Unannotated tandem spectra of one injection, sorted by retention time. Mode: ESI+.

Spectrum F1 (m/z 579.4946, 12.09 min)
149.167 11
464.666 15
474.061 11
492.789 12
505.680 41
544.601 12
561.772 13
576.672 20
576.759 100
577.768 33

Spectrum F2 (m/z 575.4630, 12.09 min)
291.341 48
292.343 30
319.388 28
408.413 21
505.683 22
511.715 44
512.716 28
531.796 29
573.746 100
573.768 100

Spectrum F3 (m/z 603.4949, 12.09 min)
130.051 48
159.042 47
180.203 29
227.060 46
266.094 62
402.145 44
600.802 32
600.861 43
601.701 36
601.787 100

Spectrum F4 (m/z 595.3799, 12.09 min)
151.121 51
227.062 100
266.105 54
363.115 53
479.517 52
492.805 63
525.561 54
526.556 96
529.694 62
593.769 69

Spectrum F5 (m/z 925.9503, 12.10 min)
159.042 70
294.339 59
431.129 55
922.135 71
922.329 58
922.488 66
923.021 88
923.497 76
923.980 56
924.016 100

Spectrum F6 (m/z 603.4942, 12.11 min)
165.006 43
193.220 43
207.206 76
227.067 100
402.143 79
452.156 52
499.171 43
600.769 51
601.656 93
601.790 82

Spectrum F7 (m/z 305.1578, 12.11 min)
127.918 50
157.883 35
234.866 39
262.998 30
263.282 31
303.254 100
303.298 80

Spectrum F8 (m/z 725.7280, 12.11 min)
122.158 68
227.063 31
283.241 28
575.748 23
576.776 25
660.779 25
685.787 100
686.792 40
687.785 34
723.929 62

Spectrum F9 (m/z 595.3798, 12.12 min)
227.067 89
464.755 59
492.797 71
525.557 98
526.555 80
547.571 73
551.784 59
552.777 72
592.798 74
593.775 100

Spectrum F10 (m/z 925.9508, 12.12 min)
375.442 70
399.416 79
445.509 79
449.425 76
456.233 72
594.572 100
859.285 71
921.997 97
922.465 70
924.149 74

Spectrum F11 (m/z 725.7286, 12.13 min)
227.067 35
406.478 21
555.671 20
685.787 100
686.786 63
687.789 24
713.334 19
722.880 28
723.874 28
723.927 40

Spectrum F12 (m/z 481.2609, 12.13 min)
107.966 25
237.161 21
363.112 25
412.452 23
413.460 22
424.650 23
441.526 100
478.542 32
478.785 44
479.496 26

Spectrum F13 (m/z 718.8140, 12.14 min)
249.277 79
314.826 79
448.149 90
468.537 79
571.155 81
700.576 89
701.036 82
715.750 100
715.795 81
716.786 86

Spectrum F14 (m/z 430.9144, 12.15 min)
159.044 14
227.069 100
228.074 5
230.180 3
253.005 6
266.100 4
295.094 6
415.468 4
428.514 4
429.384 4

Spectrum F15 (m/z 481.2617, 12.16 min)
227.074 38
244.066 35
276.306 35
409.470 34
441.522 100
448.031 35
448.509 37
464.762 37
479.491 43
479.650 42

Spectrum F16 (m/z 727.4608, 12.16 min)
122.160 20
316.032 20
662.774 22
664.793 36
685.789 100
686.795 84
723.857 23
724.956 21
725.169 26
725.853 39

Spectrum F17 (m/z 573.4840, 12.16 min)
227.066 44
234.111 35
291.341 34
319.393 41
527.757 49
570.606 100
570.654 59
571.625 70
571.725 64
571.798 53

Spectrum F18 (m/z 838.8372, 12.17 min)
227.068 100
363.117 27
431.135 34
567.183 18
635.204 12
703.225 20
771.879 27
772.872 12
835.987 13
836.844 14

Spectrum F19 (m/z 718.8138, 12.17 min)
301.125 29
649.793 35
700.823 31
701.089 34
715.352 30
715.789 100
715.867 31
715.914 33
716.969 45
717.157 53

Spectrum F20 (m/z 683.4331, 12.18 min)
200.152 77
288.272 75
481.382 74
613.494 100
663.529 73
663.616 78
667.359 78
681.643 73
681.729 71
681.774 94

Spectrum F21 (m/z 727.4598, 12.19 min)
302.291 27
664.627 27
685.607 82
686.606 54
710.642 29
711.904 27
724.667 27
725.659 100
725.714 30
725.921 37

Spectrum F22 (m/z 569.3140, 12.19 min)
159.008 34
227.009 100
228.020 24
266.031 24
295.013 41
363.019 83
431.023 53
566.757 42
567.443 22
567.590 32

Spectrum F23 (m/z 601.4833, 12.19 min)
193.168 47
227.007 100
247.198 57
373.376 46
402.039 41
431.009 43
558.711 41
598.601 76
599.493 54
599.615 69

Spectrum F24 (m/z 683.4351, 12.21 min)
393.191 6
568.867 6
613.335 6
614.360 9
641.487 6
663.556 6
671.222 7
681.384 6
681.501 7
683.432 100

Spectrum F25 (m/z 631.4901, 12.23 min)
158.965 22
226.951 31
294.941 15
362.928 43
390.305 16
393.295 15
430.914 34
629.471 19
629.533 14
631.492 100

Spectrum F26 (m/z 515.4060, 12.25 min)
205.878 7
219.100 10
220.135 7
226.953 9
237.112 100
238.114 22
243.941 6
474.467 7
475.489 8
515.409 78

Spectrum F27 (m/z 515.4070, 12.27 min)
219.100 5
226.951 7
237.110 100
238.115 10
474.462 4
513.310 3
515.409 69

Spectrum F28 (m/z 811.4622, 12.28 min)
150.126 17
226.947 19
265.961 15
431.920 14
555.229 18
585.263 15
741.552 30
773.753 15
809.682 14
811.456 100

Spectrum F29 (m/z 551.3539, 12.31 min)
417.407 9
481.257 21
482.262 10
548.488 11
548.517 9
549.325 13
549.378 12
549.493 20
549.527 21
551.349 100

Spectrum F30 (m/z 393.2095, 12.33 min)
158.964 10
169.052 5
172.112 6
230.119 5
318.201 5
354.379 6
369.964 5
391.198 9
391.252 6
393.209 100

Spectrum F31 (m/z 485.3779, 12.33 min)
129.989 12
226.954 13
441.294 28
482.263 19
482.534 14
483.269 18
483.364 14
483.415 20
483.530 21
485.379 100

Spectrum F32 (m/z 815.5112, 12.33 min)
150.126 15
226.954 23
794.877 15
811.462 22
812.469 56
813.208 15
813.469 27
813.553 31
813.879 49
815.509 100

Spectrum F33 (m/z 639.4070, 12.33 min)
142.058 11
155.104 11
280.247 11
479.971 11
551.826 11
569.311 40
618.379 11
636.527 12
637.404 21
639.405 100

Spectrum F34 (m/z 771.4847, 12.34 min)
158.962 33
226.952 44
331.237 17
362.927 36
430.914 20
498.896 20
634.865 15
751.501 18
769.617 23
771.484 100

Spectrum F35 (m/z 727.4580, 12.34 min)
613.411 8
663.191 9
664.455 12
685.435 29
686.440 18
724.493 11
724.661 9
725.482 18
725.738 26
727.457 100

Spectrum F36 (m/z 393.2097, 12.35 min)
130.021 100
154.002 70
164.999 69
227.008 87
269.172 70
357.984 67
377.414 85
390.244 70
390.351 72
391.291 72

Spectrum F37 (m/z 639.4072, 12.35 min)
159.010 28
227.012 39
382.353 27
543.385 26
569.453 60
570.457 35
636.660 25
636.747 55
637.571 100
637.748 42

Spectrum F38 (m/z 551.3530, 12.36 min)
127.074 20
478.897 22
481.382 100
482.376 23
536.641 29
548.611 42
548.652 62
549.558 49
549.589 39
549.644 37

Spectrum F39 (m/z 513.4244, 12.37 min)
244.063 58
442.666 42
475.702 48
492.788 56
510.592 47
510.805 100
511.524 65
511.672 69
511.800 50
511.817 63

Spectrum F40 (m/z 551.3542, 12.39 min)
194.222 23
235.248 54
481.498 100
482.503 21
548.743 31
548.789 33
549.602 35
549.651 27
549.715 42
549.757 58

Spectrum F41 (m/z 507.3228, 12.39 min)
127.103 33
183.191 32
243.249 43
381.376 47
437.453 100
438.460 53
441.502 36
447.668 37
505.560 42
505.672 56

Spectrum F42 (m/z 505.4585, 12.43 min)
105.070 7
139.080 8
151.100 8
260.130 7
300.259 8
437.233 13
438.249 8
468.235 9
503.292 15
505.458 100

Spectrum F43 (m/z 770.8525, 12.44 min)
226.950 100
227.951 19
362.926 17
430.913 26
498.897 35
566.888 31
702.859 27
750.999 35
767.514 26
767.554 18

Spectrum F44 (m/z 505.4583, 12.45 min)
269.965 2
304.887 2
311.207 2
437.236 2
441.297 3
459.211 2
502.346 2
503.284 3
503.444 2
505.459 100

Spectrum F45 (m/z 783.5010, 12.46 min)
122.095 11
226.954 24
505.464 8
751.012 8
779.850 8
780.199 9
780.530 11
781.527 13
781.602 8
783.501 100

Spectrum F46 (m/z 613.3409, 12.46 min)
145.990 9
188.102 9
226.956 16
243.179 12
255.240 9
496.830 10
609.488 19
610.365 11
611.430 13
613.340 100

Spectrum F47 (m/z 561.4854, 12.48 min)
109.099 6
189.095 6
215.056 7
330.855 8
362.933 7
558.561 39
559.381 17
559.471 17
559.566 16
561.487 100

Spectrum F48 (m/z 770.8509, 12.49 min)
158.963 32
226.953 100
362.927 27
430.912 18
498.908 25
566.896 25
740.759 15
751.271 18
751.503 16
770.855 19

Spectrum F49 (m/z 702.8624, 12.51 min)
158.966 41
159.969 15
226.954 84
294.943 15
345.171 12
362.929 32
430.914 100
498.904 45
566.888 35
614.524 16

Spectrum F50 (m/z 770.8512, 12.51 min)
158.963 45
226.953 100
294.932 16
430.916 34
498.902 39
566.900 21
701.398 25
751.752 21
768.541 15
770.854 23

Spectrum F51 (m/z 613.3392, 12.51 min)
197.000 14
248.206 9
370.234 15
466.303 9
476.913 9
508.568 9
550.003 10
578.374 11
611.512 15
613.343 100

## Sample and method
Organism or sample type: Cyanobacteria
Instrument: maXis
Preparation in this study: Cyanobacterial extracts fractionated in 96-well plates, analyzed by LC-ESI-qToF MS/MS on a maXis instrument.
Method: LC-ESI-qToF MS/MS, maXis
Title: Cyanobacteria
MassIVE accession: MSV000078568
